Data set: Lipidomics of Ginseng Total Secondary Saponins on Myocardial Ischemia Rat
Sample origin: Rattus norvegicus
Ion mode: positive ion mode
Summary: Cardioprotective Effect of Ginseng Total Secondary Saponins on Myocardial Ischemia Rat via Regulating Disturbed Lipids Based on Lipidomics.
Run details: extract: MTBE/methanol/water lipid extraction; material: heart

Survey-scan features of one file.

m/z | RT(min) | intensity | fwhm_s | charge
414.270 | 11.00 | 6.6e4 | 10 | -
819.518 | 11.00 | 3.0e4 | 7 | 1
436.342 | 11.00 | 1.4e4 | 7 | -
798.588 | 11.02 | 1.3e5 | 7 | 1
815.492 | 11.02 | 1.1e4 | 17 | -
803.511 | 11.03 | 1.1e4 | 6 | -
413.266 | 11.05 | 3.0e5 | 10 | -
675.676 | 11.05 | 1.8e5 | 5 | 1
454.293 | 11.05 | 1.0e5 | 10 | 1
425.215 | 11.05 | 2.0e4 | 7 | -
404.236 | 11.05 | 1.0e4 | 10 | -
701.692 | 11.06 | 3.5e4 | 7 | 1
442.389 | 11.06 | 1.9e4 | 12 | -
727.707 | 11.11 | 1.1e5 | 5 | 1
754.634 | 11.11 | 3.6e4 | 9 | 1
776.616 | 11.11 | 3.6e4 | 8 | 1
425.215 | 11.11 | 2.9e4 | 12 | -
881.513 | 11.11 | 1.1e4 | 6 | -
944.565 | 11.11 | 9.9e3 | 9 | -
458.330 | 11.14 | 1.3e4 | 6 | -
454.293 | 11.19 | 4.7e4 | 4 | -
435.394 | 11.19 | 3.2e4 | 4 | -
880.510 | 11.19 | 2.1e4 | 7 | -
863.484 | 11.19 | 1.4e4 | 7 | -
463.378 | 11.20 | 3.4e4 | 6 | -
512.467 | 11.25 | 2.9e4 | 6 | -
930.524 | 11.25 | 2.4e4 | 6 | -
925.520 | 11.27 | 7.5e4 | 7 | 1
835.520 | 11.27 | 1.7e4 | 6 | -
942.546 | 11.28 | 1.2e5 | 7 | 1
856.509 | 11.30 | 1.5e4 | 4 | -
701.493 | 11.31 | 4.7e4 | 9 | 1
884.545 | 11.33 | 5.2e4 | 5 | 1
403.233 | 11.33 | 4.9e4 | 25 | -
814.577 | 11.34 | 6.6e4 | 15 | -
473.318 | 11.34 | 5.9e4 | 5 | -
888.483 | 11.34 | 3.6e4 | 9 | -
490.344 | 11.34 | 3.2e4 | 4 | -
927.661 | 11.34 | 2.2e4 | 13 | -
793.599 | 11.37 | 2.3e4 | 23 | -
865.498 | 11.39 | 3.9e5 | 13 | 1
599.503 | 11.39 | 4.9e4 | 13 | 1
882.525 | 11.41 | 7.5e5 | 9 | 1
887.480 | 11.41 | 9.1e4 | 14 | -
679.511 | 11.41 | 6.9e4 | 12 | 1
476.329 | 11.41 | 4.5e4 | 5 | -
628.194 | 11.41 | 3.5e4 | 4 | -
809.621 | 11.41 | 3.3e4 | 9 | -
792.595 | 11.42 | 5.5e4 | 10 | -
882.488 | 11.44 | 2.0e4 | 17 | -
479.355 | 11.44 | 1.8e4 | 7 | -
546.470 | 11.45 | 8.4e4 | 8 | 1
731.738 | 11.50 | 3.5e5 | 5 | 1
586.347 | 11.50 | 6.9e4 | 5 | -
836.543 | 11.50 | 4.8e4 | 5 | -
756.649 | 11.51 | 3.8e4 | 4 | -
934.640 | 11.53 | 3.3e4 | 4 | -
801.552 | 11.56 | 9.2e4 | 6 | 1
909.462 | 11.56 | 1.5e4 | 19 | -
437.410 | 11.57 | 3.8e4 | 4 | -
812.543 | 11.57 | 3.0e4 | 4 | -
788.543 | 11.62 | 2.9e4 | 4 | -
868.509 | 11.64 | 2.0e4 | 10 | -
413.266 | 11.67 | 2.1e4 | 4 | -
675.543 | 11.70 | 2.1e5 | 4 | 1
828.553 | 11.70 | 3.1e4 | 4 | -
878.569 | 11.71 | 3.9e5 | 4 | 1
865.498 | 11.71 | 3.3e5 | 5 | 1
599.503 | 11.71 | 3.9e4 | 6 | -
887.480 | 11.73 | 2.4e5 | 5 | 1
469.365 | 11.73 | 1.6e5 | 5 | -
915.741 | 11.73 | 7.9e4 | 5 | 1
778.537 | 11.74 | 4.5e5 | 5 | 1
429.373 | 11.74 | 2.3e5 | 5 | 1
805.557 | 11.74 | 2.0e5 | 10 | -
889.499 | 11.74 | 8.7e4 | 4 | -
867.516 | 11.74 | 6.8e4 | 5 | 1
826.535 | 11.74 | 5.4e4 | 7 | -
815.580 | 11.74 | 4.7e4 | 10 | -
838.559 | 11.74 | 4.6e4 | 5 | -
884.543 | 11.74 | 4.2e4 | 6 | -
701.558 | 11.76 | 2.0e6 | 5 | 1
723.540 | 11.76 | 1.9e5 | 5 | -
780.554 | 11.77 | 3.4e5 | 5 | 1
620.488 | 11.77 | 2.6e4 | 4 | -
876.550 | 11.80 | 5.7e4 | 4 | -
854.568 | 11.82 | 8.6e5 | 5 | 1
804.553 | 11.82 | 3.4e5 | 10 | -
806.559 | 11.82 | 5.1e4 | 9 | -
896.541 | 11.83 | 1.1e5 | 4 | 1
431.352 | 11.83 | 3.9e4 | 5 | -
879.514 | 11.83 | 3.6e4 | 4 | -
788.543 | 11.85 | 5.6e4 | 5 | -
830.568 | 11.88 | 2.5e6 | 5 | 1
754.537 | 11.88 | 2.4e5 | 5 | 1
852.550 | 11.88 | 1.1e5 | 4 | -
415.284 | 11.88 | 7.8e4 | 5 | 2
876.559 | 11.91 | 1.6e5 | 5 | 1
689.558 | 11.91 | 6.7e4 | 4 | -
730.537 | 11.94 | 1.7e5 | 5 | 1
